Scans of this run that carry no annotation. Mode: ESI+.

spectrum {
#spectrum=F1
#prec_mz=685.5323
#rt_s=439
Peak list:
m/z 85.103, Int. 10
m/z 89.062, Int. 42
m/z 133.090, Int. 100
m/z 177.117, Int. 41
m/z 183.222, Int. 9
m/z 221.148, Int. 12
m/z 682.423, Int. 13
m/z 682.470, Int. 10
m/z 682.925, Int. 11
m/z 683.456, Int. 47
}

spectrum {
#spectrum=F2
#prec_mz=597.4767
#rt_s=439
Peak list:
m/z 85.104, Int. 14
m/z 89.062, Int. 49
m/z 133.090, Int. 100
m/z 149.065, Int. 15
m/z 177.118, Int. 36
m/z 183.217, Int. 11
m/z 233.088, Int. 22
m/z 381.110, Int. 20
m/z 479.182, Int. 13
m/z 595.399, Int. 50
}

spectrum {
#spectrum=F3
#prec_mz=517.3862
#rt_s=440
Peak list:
m/z 89.063, Int. 2
m/z 124.084, Int. 1
m/z 133.089, Int. 2
m/z 177.120, Int. 1
m/z 333.198, Int. 1
m/z 514.326, Int. 1
m/z 514.834, Int. 1
m/z 515.340, Int. 1
m/z 515.375, Int. 1
m/z 517.389, Int. 100
}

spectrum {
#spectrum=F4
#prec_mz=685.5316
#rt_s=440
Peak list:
m/z 89.062, Int. 42
m/z 117.094, Int. 11
m/z 133.090, Int. 100
m/z 177.118, Int. 46
m/z 183.216, Int. 10
m/z 221.146, Int. 8
m/z 341.273, Int. 9
m/z 682.450, Int. 8
m/z 683.442, Int. 28
m/z 683.927, Int. 8
}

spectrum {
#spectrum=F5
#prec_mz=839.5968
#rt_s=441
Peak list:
m/z 133.089, Int. 1
m/z 836.650, Int. 1
m/z 837.585, Int. 1
m/z 839.597, Int. 100
}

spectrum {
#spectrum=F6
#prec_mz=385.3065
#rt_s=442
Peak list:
m/z 161.070, Int. 2
m/z 163.033, Int. 2
m/z 207.062, Int. 7
m/z 233.078, Int. 5
m/z 251.089, Int. 8
m/z 277.105, Int. 7
m/z 362.239, Int. 4
m/z 362.750, Int. 3
m/z 365.160, Int. 2
m/z 385.306, Int. 100
}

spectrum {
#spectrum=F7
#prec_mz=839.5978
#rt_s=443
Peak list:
m/z 133.089, Int. 1
m/z 177.119, Int. 1
m/z 501.273, Int. 2
m/z 836.651, Int. 1
m/z 837.581, Int. 1
m/z 839.597, Int. 100
}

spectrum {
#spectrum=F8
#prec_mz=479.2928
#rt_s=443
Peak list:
m/z 137.004, Int. 44
m/z 191.017, Int. 19
m/z 193.071, Int. 7
m/z 201.002, Int. 11
m/z 219.013, Int. 100
m/z 220.017, Int. 9
m/z 237.024, Int. 11
m/z 275.078, Int. 8
m/z 293.089, Int. 9
m/z 349.155, Int. 6
}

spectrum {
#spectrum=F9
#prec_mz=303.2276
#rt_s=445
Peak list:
m/z 71.001, Int. 4
m/z 71.015, Int. 16
m/z 89.026, Int. 100
m/z 99.011, Int. 9
m/z 117.024, Int. 4
m/z 145.091, Int. 24
m/z 146.095, Int. 5
m/z 149.051, Int. 3
m/z 181.009, Int. 5
m/z 251.048, Int. 4
}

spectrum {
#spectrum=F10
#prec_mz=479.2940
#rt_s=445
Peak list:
m/z 133.090, Int. 7
m/z 137.004, Int. 45
m/z 191.016, Int. 21
m/z 193.069, Int. 7
m/z 201.003, Int. 10
m/z 219.013, Int. 100
m/z 220.016, Int. 7
m/z 237.025, Int. 8
m/z 275.077, Int. 8
m/z 349.155, Int. 7
}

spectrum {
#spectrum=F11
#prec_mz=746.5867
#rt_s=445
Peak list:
m/z 89.062, Int. 12
m/z 133.090, Int. 33
m/z 177.118, Int. 14
m/z 183.216, Int. 7
m/z 389.185, Int. 4
m/z 445.248, Int. 100
m/z 446.251, Int. 19
m/z 729.560, Int. 9
m/z 730.566, Int. 5
m/z 746.588, Int. 18
}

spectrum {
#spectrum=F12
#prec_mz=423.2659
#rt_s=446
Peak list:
m/z 134.988, Int. 9
m/z 153.000, Int. 41
m/z 162.985, Int. 32
m/z 180.996, Int. 100
m/z 181.999, Int. 5
m/z 199.007, Int. 16
m/z 237.061, Int. 5
}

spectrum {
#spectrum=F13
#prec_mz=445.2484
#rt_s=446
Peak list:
m/z 179.074, Int. 9
m/z 259.044, Int. 8
m/z 287.113, Int. 2
m/z 315.108, Int. 10
m/z 333.120, Int. 7
m/z 343.177, Int. 3
m/z 389.184, Int. 15
m/z 390.187, Int. 3
m/z 443.350, Int. 100
m/z 445.248, Int. 34
}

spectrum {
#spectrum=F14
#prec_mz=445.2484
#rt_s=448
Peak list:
m/z 179.074, Int. 8
m/z 259.044, Int. 7
m/z 315.108, Int. 10
m/z 333.119, Int. 6
m/z 343.177, Int. 2
m/z 371.174, Int. 2
m/z 389.184, Int. 13
m/z 390.187, Int. 2
m/z 443.350, Int. 100
m/z 445.248, Int. 28
}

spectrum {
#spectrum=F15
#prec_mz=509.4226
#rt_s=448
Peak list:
m/z 85.103, Int. 13
m/z 89.063, Int. 62
m/z 133.090, Int. 90
m/z 177.119, Int. 34
m/z 296.204, Int. 100
m/z 296.704, Int. 39
m/z 297.208, Int. 10
m/z 367.098, Int. 13
m/z 441.171, Int. 13
m/z 507.327, Int. 12
}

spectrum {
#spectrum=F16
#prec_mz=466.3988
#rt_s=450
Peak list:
m/z 85.103, Int. 12
m/z 89.062, Int. 74
m/z 133.090, Int. 61
m/z 153.000, Int. 18
m/z 161.070, Int. 13
m/z 162.984, Int. 23
m/z 177.116, Int. 22
m/z 180.996, Int. 100
m/z 199.006, Int. 11
m/z 252.175, Int. 19
}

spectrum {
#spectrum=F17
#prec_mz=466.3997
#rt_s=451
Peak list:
m/z 85.102, Int. 15
m/z 89.063, Int. 50
m/z 133.089, Int. 65
m/z 162.985, Int. 17
m/z 177.118, Int. 22
m/z 180.996, Int. 100
m/z 199.009, Int. 8
m/z 237.060, Int. 10
m/z 252.177, Int. 14
m/z 283.183, Int. 10
}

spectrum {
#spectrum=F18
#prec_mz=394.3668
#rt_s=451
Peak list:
m/z 71.087, Int. 27
m/z 85.105, Int. 36
m/z 89.062, Int. 69
m/z 133.091, Int. 94
m/z 157.105, Int. 31
m/z 162.046, Int. 27
m/z 195.131, Int. 100
m/z 377.335, Int. 30
}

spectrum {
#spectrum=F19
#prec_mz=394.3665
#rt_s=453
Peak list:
m/z 89.063, Int. 68
m/z 133.090, Int. 89
m/z 145.103, Int. 20
m/z 177.117, Int. 33
m/z 195.128, Int. 100
m/z 377.343, Int. 25
m/z 391.772, Int. 27
}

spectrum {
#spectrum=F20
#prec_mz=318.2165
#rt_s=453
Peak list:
m/z 149.064, Int. 34
m/z 150.067, Int. 28
m/z 161.072, Int. 25
m/z 163.033, Int. 29
m/z 207.060, Int. 39
m/z 233.078, Int. 23
m/z 251.089, Int. 28
m/z 277.107, Int. 22
m/z 296.201, Int. 20
m/z 318.215, Int. 100
}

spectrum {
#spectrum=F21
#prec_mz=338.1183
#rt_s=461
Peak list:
m/z 181.044, Int. 33
m/z 233.073, Int. 24
m/z 249.126, Int. 31
m/z 338.119, Int. 100
}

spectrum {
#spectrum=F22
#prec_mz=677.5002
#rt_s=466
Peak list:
m/z 337.115, Int. 22
m/z 338.115, Int. 3
m/z 365.146, Int. 44
m/z 366.150, Int. 9
m/z 675.463, Int. 2
m/z 677.500, Int. 100
}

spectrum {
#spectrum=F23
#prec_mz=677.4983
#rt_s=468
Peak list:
m/z 337.115, Int. 33
m/z 338.117, Int. 5
m/z 365.147, Int. 65
m/z 366.150, Int. 15
m/z 675.472, Int. 1
m/z 677.500, Int. 100
}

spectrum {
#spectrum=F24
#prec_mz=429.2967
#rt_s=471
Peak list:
m/z 125.099, Int. 19
m/z 151.080, Int. 59
m/z 152.080, Int. 12
m/z 179.076, Int. 54
m/z 180.077, Int. 13
m/z 197.087, Int. 42
m/z 207.071, Int. 15
m/z 225.083, Int. 67
m/z 427.320, Int. 39
m/z 427.350, Int. 100
}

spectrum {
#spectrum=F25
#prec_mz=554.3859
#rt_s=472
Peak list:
m/z 117.094, Int. 1
m/z 551.326, Int. 2
m/z 551.376, Int. 5
m/z 551.674, Int. 2
m/z 554.386, Int. 100
}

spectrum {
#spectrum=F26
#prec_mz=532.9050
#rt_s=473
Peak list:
m/z 87.044, Int. 3
m/z 99.083, Int. 2
m/z 108.087, Int. 2
m/z 117.092, Int. 4
m/z 531.330, Int. 6
m/z 531.401, Int. 100
}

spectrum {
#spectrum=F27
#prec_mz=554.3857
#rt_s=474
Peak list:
m/z 551.343, Int. 3
m/z 551.384, Int. 5
m/z 551.846, Int. 1
m/z 554.385, Int. 100
}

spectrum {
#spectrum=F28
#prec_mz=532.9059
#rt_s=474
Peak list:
m/z 115.077, Int. 4
m/z 117.093, Int. 8
m/z 137.110, Int. 4
m/z 175.140, Int. 4
m/z 530.389, Int. 9
m/z 530.824, Int. 5
m/z 531.401, Int. 100
}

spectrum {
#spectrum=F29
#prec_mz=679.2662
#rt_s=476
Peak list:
m/z 337.114, Int. 47
m/z 338.117, Int. 9
m/z 365.146, Int. 100
m/z 366.148, Int. 23
m/z 367.151, Int. 2
m/z 677.498, Int. 46
}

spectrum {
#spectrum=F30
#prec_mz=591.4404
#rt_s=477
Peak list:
m/z 411.373, Int. 100
m/z 412.377, Int. 34
m/z 413.381, Int. 4
m/z 429.379, Int. 3
m/z 589.444, Int. 59
m/z 591.446, Int. 5
}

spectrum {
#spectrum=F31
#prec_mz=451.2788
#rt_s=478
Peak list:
m/z 395.211, Int. 3
m/z 449.205, Int. 4
m/z 449.316, Int. 100
m/z 451.277, Int. 26
}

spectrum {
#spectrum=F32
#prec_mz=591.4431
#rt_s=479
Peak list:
m/z 393.364, Int. 2
m/z 411.374, Int. 100
m/z 412.375, Int. 27
m/z 413.385, Int. 4
m/z 429.383, Int. 5
m/z 589.443, Int. 89
m/z 591.450, Int. 7
}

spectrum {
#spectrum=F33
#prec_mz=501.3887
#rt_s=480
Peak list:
m/z 149.067, Int. 1
m/z 333.291, Int. 1
m/z 433.200, Int. 1
m/z 499.380, Int. 1
m/z 501.389, Int. 100
}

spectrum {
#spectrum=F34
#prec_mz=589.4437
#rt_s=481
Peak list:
m/z 333.291, Int. 1
m/z 337.119, Int. 1
m/z 338.120, Int. 1
m/z 393.363, Int. 1
m/z 411.373, Int. 17
m/z 412.376, Int. 5
m/z 429.386, Int. 1
m/z 587.321, Int. 1
m/z 587.452, Int. 1
m/z 589.443, Int. 100
}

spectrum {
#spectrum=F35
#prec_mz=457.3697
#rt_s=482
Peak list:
m/z 107.085, Int. 7
m/z 175.154, Int. 12
m/z 215.150, Int. 8
m/z 421.357, Int. 74
m/z 422.364, Int. 15
m/z 437.353, Int. 21
m/z 438.356, Int. 7
m/z 439.372, Int. 27
m/z 440.374, Int. 9
m/z 455.362, Int. 100
}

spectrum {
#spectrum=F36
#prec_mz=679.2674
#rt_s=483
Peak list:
m/z 337.113, Int. 48
m/z 338.118, Int. 11
m/z 365.146, Int. 100
m/z 366.149, Int. 22
m/z 367.154, Int. 3
m/z 677.495, Int. 38
}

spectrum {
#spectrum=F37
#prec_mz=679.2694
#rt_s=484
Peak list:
m/z 337.113, Int. 56
m/z 338.116, Int. 11
m/z 339.118, Int. 2
m/z 365.146, Int. 100
m/z 366.148, Int. 22
m/z 677.377, Int. 2
m/z 677.496, Int. 25
}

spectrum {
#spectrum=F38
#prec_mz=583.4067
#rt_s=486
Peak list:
m/z 117.096, Int. 2
m/z 133.087, Int. 1
m/z 175.142, Int. 1
m/z 365.141, Int. 2
m/z 483.381, Int. 2
m/z 580.387, Int. 2
m/z 580.894, Int. 2
m/z 581.303, Int. 2
m/z 581.384, Int. 2
m/z 583.406, Int. 100
}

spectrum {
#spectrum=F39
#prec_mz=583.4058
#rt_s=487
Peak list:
m/z 133.089, Int. 1
m/z 389.262, Int. 2
m/z 447.291, Int. 1
m/z 483.379, Int. 1
m/z 580.393, Int. 3
m/z 580.894, Int. 1
m/z 581.296, Int. 1
m/z 581.347, Int. 1
m/z 581.394, Int. 1
m/z 583.406, Int. 100
}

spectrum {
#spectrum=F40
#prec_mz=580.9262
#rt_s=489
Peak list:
m/z 133.085, Int. 45
m/z 175.140, Int. 49
m/z 313.216, Int. 44
m/z 483.381, Int. 48
m/z 577.422, Int. 50
m/z 579.327, Int. 64
m/z 579.362, Int. 100
}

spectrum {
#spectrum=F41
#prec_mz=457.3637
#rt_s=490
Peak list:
m/z 133.102, Int. 2
m/z 199.034, Int. 2
m/z 421.356, Int. 7
m/z 422.364, Int. 3
m/z 423.336, Int. 2
m/z 437.352, Int. 6
m/z 439.364, Int. 3
m/z 441.349, Int. 2
m/z 455.365, Int. 15
m/z 457.360, Int. 100
}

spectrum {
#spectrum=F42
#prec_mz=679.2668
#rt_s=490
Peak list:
m/z 337.113, Int. 46
m/z 338.118, Int. 9
m/z 365.146, Int. 100
m/z 366.149, Int. 20
m/z 367.146, Int. 2
m/z 677.425, Int. 3
m/z 677.491, Int. 5
}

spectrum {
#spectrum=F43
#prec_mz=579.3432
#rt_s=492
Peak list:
m/z 180.994, Int. 47
m/z 199.006, Int. 10
m/z 216.995, Int. 8
m/z 219.010, Int. 8
m/z 235.006, Int. 32
m/z 237.058, Int. 9
m/z 244.991, Int. 22
m/z 263.002, Int. 100
m/z 264.005, Int. 9
m/z 319.066, Int. 16
}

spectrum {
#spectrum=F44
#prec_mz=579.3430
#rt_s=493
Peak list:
m/z 162.983, Int. 8
m/z 180.994, Int. 45
m/z 199.005, Int. 8
m/z 219.011, Int. 8
m/z 235.006, Int. 36
m/z 237.058, Int. 8
m/z 244.991, Int. 18
m/z 263.002, Int. 100
m/z 264.006, Int. 9
m/z 319.065, Int. 15
}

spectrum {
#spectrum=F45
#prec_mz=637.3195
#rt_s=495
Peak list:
m/z 147.120, Int. 5
m/z 337.032, Int. 21
m/z 393.096, Int. 35
m/z 394.099, Int. 5
m/z 525.193, Int. 31
m/z 526.193, Int. 8
m/z 581.256, Int. 100
m/z 582.258, Int. 31
m/z 583.260, Int. 6
m/z 637.321, Int. 42
}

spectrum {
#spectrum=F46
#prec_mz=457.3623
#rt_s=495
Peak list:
m/z 127.041, Int. 13
m/z 169.020, Int. 4
m/z 171.032, Int. 4
m/z 199.029, Int. 17
m/z 217.038, Int. 4
m/z 454.347, Int. 4
m/z 455.318, Int. 4
m/z 457.361, Int. 100
}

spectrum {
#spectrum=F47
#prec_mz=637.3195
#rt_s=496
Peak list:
m/z 337.032, Int. 32
m/z 393.096, Int. 39
m/z 394.098, Int. 6
m/z 469.126, Int. 7
m/z 525.192, Int. 34
m/z 526.195, Int. 9
m/z 581.255, Int. 100
m/z 582.258, Int. 32
m/z 583.263, Int. 7
m/z 637.318, Int. 38
}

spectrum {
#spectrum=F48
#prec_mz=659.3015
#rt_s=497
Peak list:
m/z 337.113, Int. 3
m/z 349.196, Int. 3
m/z 583.272, Int. 3
m/z 657.457, Int. 19
m/z 659.301, Int. 100
}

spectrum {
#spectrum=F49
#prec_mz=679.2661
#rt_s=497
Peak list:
m/z 337.113, Int. 43
m/z 338.116, Int. 12
m/z 365.145, Int. 100
m/z 366.149, Int. 19
m/z 393.099, Int. 5
m/z 525.190, Int. 7
m/z 581.257, Int. 26
m/z 582.262, Int. 7
m/z 637.319, Int. 21
m/z 638.323, Int. 8
}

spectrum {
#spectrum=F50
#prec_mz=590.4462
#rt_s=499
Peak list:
m/z 117.091, Int. 62
m/z 143.038, Int. 44
m/z 175.140, Int. 45
m/z 180.991, Int. 38
m/z 189.045, Int. 49
m/z 295.159, Int. 27
m/z 323.156, Int. 28
m/z 379.218, Int. 86
m/z 397.228, Int. 100
m/z 533.261, Int. 63
}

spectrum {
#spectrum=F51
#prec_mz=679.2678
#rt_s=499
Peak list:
m/z 337.115, Int. 46
m/z 338.116, Int. 9
m/z 365.088, Int. 3
m/z 365.145, Int. 100
m/z 366.149, Int. 20
m/z 393.099, Int. 4
m/z 581.254, Int. 11
m/z 637.320, Int. 7
m/z 638.324, Int. 3
m/z 676.487, Int. 6
}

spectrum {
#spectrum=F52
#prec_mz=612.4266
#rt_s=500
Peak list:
m/z 180.996, Int. 2
m/z 259.042, Int. 1
m/z 269.143, Int. 3
m/z 283.266, Int. 2
m/z 315.105, Int. 2
m/z 561.258, Int. 1
m/z 609.349, Int. 4
m/z 609.420, Int. 1
m/z 610.352, Int. 2
m/z 612.426, Int. 100
}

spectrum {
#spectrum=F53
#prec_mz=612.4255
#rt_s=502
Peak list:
m/z 179.071, Int. 1
m/z 180.995, Int. 1
m/z 269.142, Int. 3
m/z 283.266, Int. 1
m/z 315.102, Int. 3
m/z 331.101, Int. 1
m/z 389.265, Int. 1
m/z 561.258, Int. 2
m/z 609.425, Int. 3
m/z 612.426, Int. 100
}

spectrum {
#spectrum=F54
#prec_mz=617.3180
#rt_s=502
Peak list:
m/z 179.073, Int. 9
m/z 259.039, Int. 13
m/z 269.141, Int. 18
m/z 315.105, Int. 27
m/z 389.181, Int. 14
m/z 477.997, Int. 12
m/z 540.018, Int. 36
m/z 558.028, Int. 11
m/z 561.254, Int. 14
m/z 617.318, Int. 100
}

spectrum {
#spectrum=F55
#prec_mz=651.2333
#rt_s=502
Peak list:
m/z 337.112, Int. 100
m/z 338.115, Int. 23
m/z 339.117, Int. 3
m/z 647.482, Int. 3
m/z 648.487, Int. 10
m/z 649.452, Int. 2
m/z 649.488, Int. 3
}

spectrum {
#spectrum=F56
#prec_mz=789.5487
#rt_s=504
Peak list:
m/z 309.283, Int. 2
m/z 310.285, Int. 2
m/z 365.142, Int. 3
m/z 445.249, Int. 2
m/z 551.332, Int. 5
m/z 786.506, Int. 2
m/z 787.441, Int. 2
m/z 787.551, Int. 1
m/z 787.961, Int. 1
m/z 789.548, Int. 100
}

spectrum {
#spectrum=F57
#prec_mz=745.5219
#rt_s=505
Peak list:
m/z 309.291, Int. 1
m/z 310.289, Int. 2
m/z 311.293, Int. 1
m/z 669.400, Int. 1
m/z 742.504, Int. 1
m/z 743.516, Int. 1
m/z 745.521, Int. 100
}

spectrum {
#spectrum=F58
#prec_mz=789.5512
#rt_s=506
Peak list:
m/z 337.114, Int. 5
m/z 365.146, Int. 3
m/z 445.241, Int. 7
m/z 446.242, Int. 3
m/z 787.460, Int. 3
m/z 787.527, Int. 3
m/z 789.551, Int. 100
}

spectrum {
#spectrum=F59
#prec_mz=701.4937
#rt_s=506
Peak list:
m/z 108.088, Int. 1
m/z 309.287, Int. 1
m/z 310.288, Int. 1
m/z 337.114, Int. 1
m/z 365.140, Int. 1
m/z 699.478, Int. 1
m/z 701.494, Int. 100
}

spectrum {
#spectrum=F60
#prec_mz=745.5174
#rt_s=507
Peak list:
m/z 309.284, Int. 3
m/z 310.291, Int. 2
m/z 337.108, Int. 2
m/z 743.397, Int. 2
m/z 743.485, Int. 2
m/z 745.520, Int. 100
}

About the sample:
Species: Homo sapiens
Instrument: maXis
Preparation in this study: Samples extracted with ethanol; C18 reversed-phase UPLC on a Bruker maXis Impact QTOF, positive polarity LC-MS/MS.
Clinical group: healthy late preterm infant
Material: skin swab
Method: C18 RP-UPLC maXis Impact positive mode
